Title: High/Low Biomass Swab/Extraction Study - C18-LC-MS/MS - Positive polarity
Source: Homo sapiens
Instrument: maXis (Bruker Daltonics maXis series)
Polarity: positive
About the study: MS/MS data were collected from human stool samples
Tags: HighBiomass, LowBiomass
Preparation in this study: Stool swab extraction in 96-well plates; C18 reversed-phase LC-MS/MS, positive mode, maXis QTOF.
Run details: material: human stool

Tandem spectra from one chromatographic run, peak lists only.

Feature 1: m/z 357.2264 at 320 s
357.2301 999
163.0769 948
179.0715 734
105.0340 543
171.1021 492
113.0953 460
339.2364 372
355.2715 367
153.0333 344
183.1401 344

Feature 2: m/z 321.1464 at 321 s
321.1500 999
245.0681 690
215.1097 458
171.1003 440
301.0977 354
192.0999 339
125.0981 333
259.1663 293
209.0495 290
221.1127 278

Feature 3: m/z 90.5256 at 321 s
79.0165 999

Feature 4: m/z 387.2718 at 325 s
387.2715 999
341.1307 111
136.9171 95
385.2444 78
323.1158 76
359.1383 69
339.1170 68
202.1538 67
305.1072 67
364.1450 67

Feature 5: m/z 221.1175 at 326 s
163.0725 999
105.0329 917
221.1210 679
163.1043 483
209.0267 459
111.0817 442
165.0768 434
216.0583 434
213.1371 426
164.0719 410

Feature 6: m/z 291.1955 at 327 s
291.1923 999
248.2075 404
261.1468 368
178.1310 350
149.0977 345
195.0319 327
126.1039 313
245.2234 313
95.0551 304
127.1193 304

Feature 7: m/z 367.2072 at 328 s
365.1347 999
143.0904 345
136.1082 222
365.1948 222
112.0478 207
243.0924 198
351.2808 195
156.1206 192
249.1088 192
165.0232 189

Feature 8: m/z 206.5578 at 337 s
105.0335 999
195.0499 686
178.9998 503
204.0558 380
160.9940 304
186.0448 263
197.0093 179
190.1129 160
196.1221 129
83.9770 121

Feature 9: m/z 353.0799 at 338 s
353.0800 999
351.2096 349
333.1999 323
291.2369 290
302.2578 272
335.1930 253
270.1456 239
159.1210 231
141.0961 224
209.1549 220

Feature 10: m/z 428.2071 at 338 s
114.0918 999
149.0596 228
115.0958 227
334.0974 115
219.1048 96
425.8460 96
295.1075 92
326.1224 90
390.2473 90
251.1403 89

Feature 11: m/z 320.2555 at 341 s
320.2568 999
282.2498 671
300.2634 508
264.2362 500
109.1022 486
126.1428 382
304.2051 369
137.0973 347
195.0516 342
283.2516 333

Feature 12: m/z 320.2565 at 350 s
320.2546 999
115.0798 122
263.0946 120
123.1176 116
202.0976 110
299.1171 109
212.2096 106
106.0393 95
300.1461 94
270.1130 92

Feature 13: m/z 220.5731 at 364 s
105.0329 999
209.0650 708
179.0027 528
160.9886 385
197.0149 234
218.0698 217
215.0246 172
178.1122 109
164.9900 95
150.9835 90

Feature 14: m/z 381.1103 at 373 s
381.1113 999
379.3781 268
250.2338 239
147.0694 235
193.1488 235
121.1008 231
106.0380 227
163.0728 227
264.1955 227
249.1531 220

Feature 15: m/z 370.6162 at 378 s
163.0752 999
105.0339 496
164.0786 214
191.0033 100
310.0993 94
354.3346 76
189.1083 70
335.2901 63
233.2258 62
165.0832 60

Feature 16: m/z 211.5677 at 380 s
149.0596 999
197.0170 738
160.9883 496
179.0020 386
105.0342 379
209.0674 329
150.0646 310
195.1767 269
194.1669 257
116.9966 235

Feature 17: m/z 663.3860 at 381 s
365.1360 999
366.1390 322
320.2582 114
503.1355 62
660.4213 60
661.4450 59
163.0770 47
275.2475 47
455.2830 45
227.1254 45

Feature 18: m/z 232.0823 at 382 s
209.0641 999
105.0333 928
179.0004 461
197.0107 270
160.9914 267
163.0757 245
215.0222 224
221.0759 143
218.0686 132
106.0373 119

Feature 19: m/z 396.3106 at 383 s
396.3125 999
280.2273 242
394.3107 240
298.2363 216
224.1983 206
187.1436 199
141.1126 160
307.8867 150
173.1378 148
232.1701 148

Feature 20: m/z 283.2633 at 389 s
265.2512 999
247.2451 865
153.1287 742
139.1100 689
267.2302 684
85.1006 668
283.2596 609
111.1140 604
121.1002 599
149.1318 556

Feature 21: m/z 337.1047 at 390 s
337.1070 999
149.0214 129
191.1504 87
107.0867 80
242.1572 76
313.2191 73
251.2440 71
163.0853 67
169.1583 63
259.0947 63

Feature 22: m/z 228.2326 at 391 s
228.2322 999
186.1093 119
207.1270 67
166.0130 66
105.0717 60
179.0074 60
209.1555 60
105.0309 57
185.0994 55
191.0322 54

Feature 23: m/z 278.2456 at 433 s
278.2426 999
149.0237 618
81.0728 386
119.0874 341
119.0484 321
181.1579 292
167.0393 282
149.1306 277
266.2414 252
199.1237 247

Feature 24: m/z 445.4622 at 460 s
427.4476 999
445.4650 995
443.4297 797
411.4522 563
428.4474 432
429.4639 355
191.1488 334
409.4344 305
135.1464 281
175.1498 259

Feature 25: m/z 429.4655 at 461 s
429.4652 999
411.4522 568
393.4394 381
175.1487 264
201.2059 217
427.4052 210
427.4172 184
173.1715 182
227.2262 148
253.2500 131

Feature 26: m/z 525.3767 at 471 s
525.3778 999
523.3602 650
313.2706 89
211.0997 76
485.3599 72
267.1205 50
401.7723 41
487.3789 40
181.1340 37
433.3998 34

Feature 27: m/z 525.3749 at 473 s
525.3771 999
523.3605 585
211.0968 67
486.3679 55
411.3651 52
485.3557 51
109.1042 49
207.1398 45
121.1029 43
479.3944 43

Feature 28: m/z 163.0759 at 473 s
163.0775 999
105.0358 505
106.0502 328
145.9574 297
106.0339 265
119.9678 255

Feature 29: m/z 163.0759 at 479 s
163.0729 999
105.0379 664
146.9319 244
106.0380 240
108.0539 236
76.0528 206
161.0959 150

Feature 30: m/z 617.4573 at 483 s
617.4597 999
615.4150 121
251.1207 63
614.4538 58
615.4693 46
117.0909 45
597.4114 45
161.1308 44
414.3536 44
598.5194 43

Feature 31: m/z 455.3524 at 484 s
185.1313 999
395.3359 999
109.1020 879
163.1487 869
255.2081 801
149.1305 706
395.3693 689
253.1914 672
159.1169 646
183.1121 646

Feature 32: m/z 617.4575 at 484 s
617.4581 999
615.4423 128
614.4646 115
203.0197 114
213.1179 114
353.2061 107
411.4373 105
111.0796 104
254.1104 101
373.3641 101

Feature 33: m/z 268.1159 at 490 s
268.1158 999
172.0988 627
186.1110 590
199.0985 289
102.0671 229
154.0656 218
101.0573 203
190.1046 188
208.1511 188
212.1457 184

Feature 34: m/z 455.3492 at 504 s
455.3498 999
453.3379 102
435.3697 86
411.3608 74
453.4351 71
264.2748 62
407.3392 58
149.0611 57
453.3806 54
197.1032 50

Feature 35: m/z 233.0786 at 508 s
233.0785 999
172.0968 795
87.0435 343
199.1236 301
161.0855 295
173.0970 271
215.1445 271
138.9831 199
172.1215 169
231.2347 114

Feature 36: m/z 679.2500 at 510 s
365.1368 999
337.1084 412
366.1414 170
233.0770 167
338.1071 143
677.4583 129
676.4767 114
261.1183 105
431.2749 100
117.0912 97

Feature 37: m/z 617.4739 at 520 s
617.4697 999
615.4512 361
597.4407 322
133.0859 151
337.2267 147
429.3790 131
207.1741 129
541.9728 124
334.8726 122
194.1224 120

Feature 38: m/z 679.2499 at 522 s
365.1375 999
337.1032 559
677.4630 315
366.1407 299
338.1041 214
676.4846 113
639.4516 79
367.1320 73
637.4481 71
107.0867 65

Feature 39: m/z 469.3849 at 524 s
469.3871 999
467.3690 118
367.3170 64
398.4471 64
216.1285 62
254.0851 60
231.1714 59
381.2036 59
133.1026 58
133.0866 56

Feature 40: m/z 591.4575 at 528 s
591.4582 999
335.2195 408
195.1008 241
589.3950 186
412.3737 170
166.1003 135
465.3540 133
117.0929 129
171.1423 129
144.0827 127

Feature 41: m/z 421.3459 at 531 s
421.3437 999
217.1627 500
149.0293 271
243.1804 235
196.1694 225
116.9879 222
85.1017 208
265.1884 205
184.1271 202
419.2986 202

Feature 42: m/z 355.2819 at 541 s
355.2812 999
353.3477 253
123.0823 123
254.2122 119
109.0669 117
259.2070 117
289.1371 117
172.1035 115
221.1144 115
296.2904 115

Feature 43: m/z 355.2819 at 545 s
355.2823 999
353.3536 232
211.1219 108
140.0001 103
168.1411 103
125.0755 99
245.0027 99
126.1004 98
137.1331 96
224.2086 96

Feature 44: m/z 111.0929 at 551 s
111.0939 999
88.0034 52

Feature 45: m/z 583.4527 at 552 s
583.4537 999
411.3626 246
268.1113 104
338.1093 91
227.2066 89
580.4607 85
229.2017 84
581.4610 84
337.1013 80
412.3647 80

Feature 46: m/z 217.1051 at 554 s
217.1069 999
80.9457 154
199.8679 145
122.0784 142
123.0800 140
158.0814 140
107.0600 125
177.1318 122
176.0776 103
191.9705 103

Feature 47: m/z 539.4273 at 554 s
539.4296 999
537.4536 123
261.1110 98
262.1085 83
537.2482 78
282.2803 77
537.4095 72
182.9069 70
303.1245 67
307.1586 62

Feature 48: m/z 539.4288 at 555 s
539.4279 999
261.1092 130
120.0943 100
337.0959 88
273.1933 71
115.1118 65
311.3048 63
307.1478 62
262.1185 60
160.9395 59

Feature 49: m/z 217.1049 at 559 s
217.1040 999
201.1153 166
135.0551 155
82.9454 135
185.1295 135
200.1325 129
197.1008 127
177.1133 118
158.0796 113
175.0978 113

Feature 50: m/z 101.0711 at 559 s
101.0705 999
83.9844 277

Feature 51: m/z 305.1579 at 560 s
305.1565 999
139.1030 151
90.9770 139
303.1117 104
288.1814 102
207.1372 100
233.1166 86
196.8971 81
209.8990 79
107.0725 75

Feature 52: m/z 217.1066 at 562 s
217.1059 999
144.1044 216
158.0770 212
133.0777 202
135.1360 202
80.9512 171
137.1170 171
201.1266 171
90.9789 160
121.0965 160

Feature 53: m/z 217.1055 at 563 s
217.1055 999
176.1173 263
200.1183 228
101.0633 217
159.0684 209
80.9469 201
172.0096 197
187.1285 182
133.1005 174
88.0780 159

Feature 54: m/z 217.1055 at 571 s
217.1047 999
158.0835 169
201.1294 144
201.0815 127
88.0874 122
176.0910 122
147.0959 119
96.0464 116
144.1044 111
172.0932 108

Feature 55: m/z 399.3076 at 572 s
399.3076 999
261.1140 211
231.1321 106
90.9768 105
199.1013 105
337.1211 100
379.2150 94
397.3777 92
240.1380 90
333.1538 89

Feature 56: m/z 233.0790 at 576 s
233.0790 999
172.0938 263
80.9512 172
94.0654 133
87.0418 121
150.1011 108
215.1333 108
149.1041 106
208.9150 90
130.0863 80

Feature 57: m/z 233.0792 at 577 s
233.0779 999
174.0942 151
172.0972 127
208.9064 127
109.0794 89
190.9019 72
107.9692 70
231.1656 69
204.1264 67
88.0444 66

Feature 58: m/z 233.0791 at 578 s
233.0793 999
190.9033 209
172.0977 182
188.1116 134
191.0929 111
134.0703 98
227.2437 94
112.0795 73
162.1044 73
176.0830 65

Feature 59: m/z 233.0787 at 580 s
233.0798 999
172.0963 523
87.0472 206
190.9019 203
185.8929 170
161.0630 167
173.1007 167
187.1283 150
190.9204 141
224.1490 138

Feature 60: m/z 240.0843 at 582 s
172.0963 999
240.0874 502
106.0358 302
238.2009 298
189.9565 275
223.1350 226
133.0843 209
105.0289 204
163.0761 204
225.1323 195
